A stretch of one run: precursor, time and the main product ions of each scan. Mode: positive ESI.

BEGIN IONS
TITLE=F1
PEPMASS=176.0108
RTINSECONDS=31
77.000 165
86.005 431
86.995 113
95.011 999
96.009 117
104.015 334
110.105 77
116.006 116
125.012 265
126.015 61
END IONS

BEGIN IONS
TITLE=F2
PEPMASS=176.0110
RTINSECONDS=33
77.001 85
86.003 354
95.011 999
104.015 273
106.965 92
116.006 350
117.003 129
125.014 80
137.003 62
146.006 185
END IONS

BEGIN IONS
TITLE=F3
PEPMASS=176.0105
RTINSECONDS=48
86.006 131
86.996 108
95.010 999
96.012 275
97.007 121
97.997 105
104.015 308
116.996 115
146.071 127
152.987 207
END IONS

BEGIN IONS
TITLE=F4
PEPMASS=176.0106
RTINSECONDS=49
77.988 55
86.003 63
86.996 242
95.010 999
95.998 62
104.015 378
109.984 65
116.005 207
137.004 48
146.009 125
END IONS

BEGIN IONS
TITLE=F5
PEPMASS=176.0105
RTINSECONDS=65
86.004 223
86.994 85
95.010 999
104.012 538
107.000 105
108.003 88
116.010 95
117.006 87
125.009 288
126.000 110
END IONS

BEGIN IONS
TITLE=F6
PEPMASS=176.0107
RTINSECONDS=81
86.004 219
87.004 216
94.936 116
95.009 999
95.115 121
102.016 151
104.014 550
107.002 106
125.012 187
146.008 125
END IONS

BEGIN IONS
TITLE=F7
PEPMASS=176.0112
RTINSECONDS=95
77.001 109
86.005 370
86.059 121
95.008 999
96.002 221
104.013 285
105.011 108
116.010 207
116.974 121
125.012 293
END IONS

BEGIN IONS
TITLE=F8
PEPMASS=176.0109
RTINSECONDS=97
76.994 271
85.984 150
86.004 271
95.010 999
96.000 291
104.015 664
107.990 115
116.006 910
136.952 90
146.009 174
END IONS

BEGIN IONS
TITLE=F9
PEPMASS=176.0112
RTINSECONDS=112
77.000 172
86.005 619
86.046 59
95.008 999
95.029 68
95.995 84
104.016 485
116.006 126
125.009 146
END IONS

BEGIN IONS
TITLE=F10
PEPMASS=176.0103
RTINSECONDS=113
76.998 281
86.004 274
86.994 165
95.010 999
104.015 320
113.023 136
116.007 231
117.005 147
125.013 176
156.991 140
END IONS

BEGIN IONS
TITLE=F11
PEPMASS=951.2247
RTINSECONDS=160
282.054 45
285.041 71
285.075 178
286.034 48
300.063 128
315.088 999
316.087 119
491.116 132
END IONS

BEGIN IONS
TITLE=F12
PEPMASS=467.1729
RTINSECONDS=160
95.049 999
145.066 197
166.064 191
227.109 228
239.103 307
255.102 177
271.095 211
285.118 258
335.160 191
379.148 203
END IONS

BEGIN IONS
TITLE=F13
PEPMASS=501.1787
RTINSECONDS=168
95.049 999
96.053 176
217.101 137
227.108 108
242.123 106
255.106 132
279.105 108
307.098 148
359.149 260
465.160 203
END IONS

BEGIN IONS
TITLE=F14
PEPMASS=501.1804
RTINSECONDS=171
95.049 999
243.064 123
321.147 106
337.099 146
351.124 105
375.153 188
419.146 125
447.147 128
465.155 337
466.163 108
END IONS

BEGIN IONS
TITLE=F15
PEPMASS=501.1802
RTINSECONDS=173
95.050 999
161.058 153
235.112 124
237.131 201
295.133 116
319.139 122
373.144 168
375.166 123
403.156 219
483.163 180
END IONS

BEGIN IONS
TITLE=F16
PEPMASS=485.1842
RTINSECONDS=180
95.049 999
151.040 80
203.113 81
219.069 194
220.065 92
231.097 86
311.126 104
467.164 132
468.167 73
485.185 156
END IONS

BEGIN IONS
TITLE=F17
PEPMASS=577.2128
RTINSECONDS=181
95.050 999
201.123 116
211.111 171
229.124 156
246.119 107
343.153 105
433.160 119
461.203 103
479.213 196
559.203 312
END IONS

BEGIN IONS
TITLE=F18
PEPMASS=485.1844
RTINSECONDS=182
95.049 999
467.167 274
468.175 64
485.182 267
END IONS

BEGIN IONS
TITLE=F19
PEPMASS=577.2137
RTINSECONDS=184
95.049 999
96.054 54
481.186 431
482.187 74
499.196 493
500.200 102
559.201 95
END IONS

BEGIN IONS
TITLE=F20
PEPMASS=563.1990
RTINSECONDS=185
79.021 118
95.049 999
96.051 116
217.084 88
225.090 75
231.099 73
467.172 517
468.178 192
485.183 797
486.173 207
END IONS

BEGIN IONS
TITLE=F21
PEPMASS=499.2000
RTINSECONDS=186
95.049 999
121.031 51
417.156 60
481.190 307
482.201 66
499.193 121
END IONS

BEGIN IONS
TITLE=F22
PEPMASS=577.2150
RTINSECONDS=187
95.049 999
203.110 97
229.129 89
367.156 143
383.147 90
479.201 107
480.217 149
481.182 216
499.198 360
559.203 146
END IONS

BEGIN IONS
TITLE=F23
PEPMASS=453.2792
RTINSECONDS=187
95.052 100
103.050 65
105.068 139
112.078 100
131.055 69
137.079 117
146.068 54
161.061 60
192.142 737
453.273 999
END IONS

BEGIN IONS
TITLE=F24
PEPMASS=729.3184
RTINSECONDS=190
95.052 108
121.030 101
157.051 82
163.038 88
195.062 83
287.082 90
293.170 165
687.307 89
711.294 216
729.314 999
END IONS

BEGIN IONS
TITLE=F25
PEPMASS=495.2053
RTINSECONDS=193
95.049 999
201.093 578
227.106 288
229.083 194
243.100 284
245.118 140
297.147 155
339.158 958
467.210 209
477.199 312
END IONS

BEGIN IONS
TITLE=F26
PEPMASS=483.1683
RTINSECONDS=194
95.049 999
96.049 117
107.081 86
123.087 83
185.099 103
205.088 96
217.084 70
249.114 183
261.116 98
483.170 102
END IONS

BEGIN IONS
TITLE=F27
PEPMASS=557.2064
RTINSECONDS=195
95.050 999
465.152 129
466.170 41
507.167 473
508.165 105
525.181 41
539.190 96
557.204 83
END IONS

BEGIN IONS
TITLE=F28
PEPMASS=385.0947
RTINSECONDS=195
253.045 172
281.044 78
283.024 380
284.027 87
297.038 87
309.038 708
310.045 88
367.082 999
368.083 200
385.096 250
END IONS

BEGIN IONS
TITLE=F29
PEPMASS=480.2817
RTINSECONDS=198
133.102 124
138.092 149
166.088 295
213.126 137
284.201 110
366.238 151
384.253 929
385.263 270
402.264 999
403.266 193
END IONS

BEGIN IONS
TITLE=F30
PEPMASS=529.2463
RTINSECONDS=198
95.050 390
203.105 229
231.099 191
273.115 257
283.135 230
367.156 386
435.173 190
453.191 999
454.196 244
479.205 224
END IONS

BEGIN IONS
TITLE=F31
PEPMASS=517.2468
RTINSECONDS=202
95.049 723
187.111 158
213.091 117
229.123 172
257.115 221
275.129 204
303.124 145
453.229 214
499.234 999
500.233 261
END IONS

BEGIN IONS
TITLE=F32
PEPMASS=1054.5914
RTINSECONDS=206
199.107 275
207.098 249
306.279 672
324.289 358
352.284 332
435.321 228
522.354 955
523.357 268
540.365 637
558.374 999
END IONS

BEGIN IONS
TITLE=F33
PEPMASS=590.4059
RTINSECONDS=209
120.066 671
173.129 377
201.124 999
203.103 249
221.113 789
284.159 215
302.175 209
320.182 680
342.298 154
370.294 321
END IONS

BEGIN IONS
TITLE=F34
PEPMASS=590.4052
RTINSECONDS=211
109.065 93
128.110 82
185.088 75
201.123 85
221.113 95
235.210 93
243.067 105
289.073 999
324.286 77
370.291 102
END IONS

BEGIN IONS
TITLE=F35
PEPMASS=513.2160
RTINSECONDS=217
95.049 999
96.054 61
203.107 55
224.118 61
241.084 60
242.129 55
267.136 79
359.150 69
409.122 111
495.200 131
END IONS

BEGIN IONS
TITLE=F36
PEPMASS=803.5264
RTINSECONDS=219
119.086 396
159.116 159
220.169 234
232.171 496
233.174 112
271.171 99
366.241 158
384.253 999
385.259 184
402.265 648
END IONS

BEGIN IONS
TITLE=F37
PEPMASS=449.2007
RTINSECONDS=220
93.069 77
105.071 75
119.086 113
161.133 203
243.065 60
289.070 999
290.074 79
END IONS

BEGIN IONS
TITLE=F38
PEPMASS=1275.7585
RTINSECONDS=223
296.200 44
440.240 999
441.246 461
442.249 139
857.495 49
END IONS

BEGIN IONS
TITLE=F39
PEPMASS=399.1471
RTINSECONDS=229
137.059 314
165.054 225
167.071 429
177.055 252
180.077 174
189.092 119
217.086 700
245.080 197
371.150 131
399.143 999
END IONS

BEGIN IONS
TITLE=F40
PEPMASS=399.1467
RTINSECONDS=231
137.062 268
139.041 324
147.043 214
165.056 197
167.070 555
177.052 198
217.087 429
245.080 270
345.097 212
399.145 999
END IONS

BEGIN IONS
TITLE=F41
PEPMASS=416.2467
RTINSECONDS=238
119.085 358
121.066 275
131.084 200
145.101 168
147.113 205
169.099 159
232.172 180
303.163 245
398.240 279
416.247 999
END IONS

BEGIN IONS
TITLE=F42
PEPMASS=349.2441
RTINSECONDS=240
79.022 999
81.069 484
96.088 226
107.087 167
109.105 198
179.178 174
207.209 112
217.195 147
235.205 236
253.219 151
END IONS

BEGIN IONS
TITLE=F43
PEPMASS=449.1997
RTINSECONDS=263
105.073 60
119.086 110
133.102 138
161.135 251
243.066 55
253.056 142
289.071 999
290.075 135
291.078 62
431.195 56
END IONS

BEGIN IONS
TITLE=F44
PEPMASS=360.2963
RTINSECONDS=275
79.021 999
95.088 135
114.086 96
128.105 167
181.161 140
226.217 87
240.271 78
265.258 201
282.279 955
283.279 189
END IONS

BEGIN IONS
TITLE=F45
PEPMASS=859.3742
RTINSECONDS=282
163.076 999
164.079 126
203.070 175
203.106 124
205.123 150
335.091 163
691.179 186
747.242 625
748.247 269
803.306 211
END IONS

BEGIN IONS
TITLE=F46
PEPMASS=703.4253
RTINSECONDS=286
137.061 733
153.054 536
175.040 922
205.051 440
327.086 740
383.147 984
453.229 808
629.344 652
647.355 999
703.420 575
END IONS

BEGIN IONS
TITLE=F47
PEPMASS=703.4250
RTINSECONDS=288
137.060 561
153.055 664
175.039 999
327.086 474
383.150 432
397.166 223
453.228 479
573.284 238
629.348 403
647.359 427
END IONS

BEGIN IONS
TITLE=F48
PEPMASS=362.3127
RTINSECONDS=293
79.023 162
88.077 56
284.294 999
285.264 46
285.297 107
END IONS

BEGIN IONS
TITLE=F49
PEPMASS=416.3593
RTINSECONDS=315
79.021 999
100.075 69
111.082 68
114.090 72
135.115 75
149.134 51
303.304 103
321.312 194
338.342 797
339.343 106
END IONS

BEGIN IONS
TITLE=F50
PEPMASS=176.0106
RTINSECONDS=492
86.005 337
86.994 262
95.009 999
96.002 216
100.934 58
104.016 437
105.017 76
109.988 48
116.004 244
146.009 47
END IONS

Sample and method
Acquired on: Maxis II HD Bruker q-TOF
Run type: standard
Material: decanedioic acid
Data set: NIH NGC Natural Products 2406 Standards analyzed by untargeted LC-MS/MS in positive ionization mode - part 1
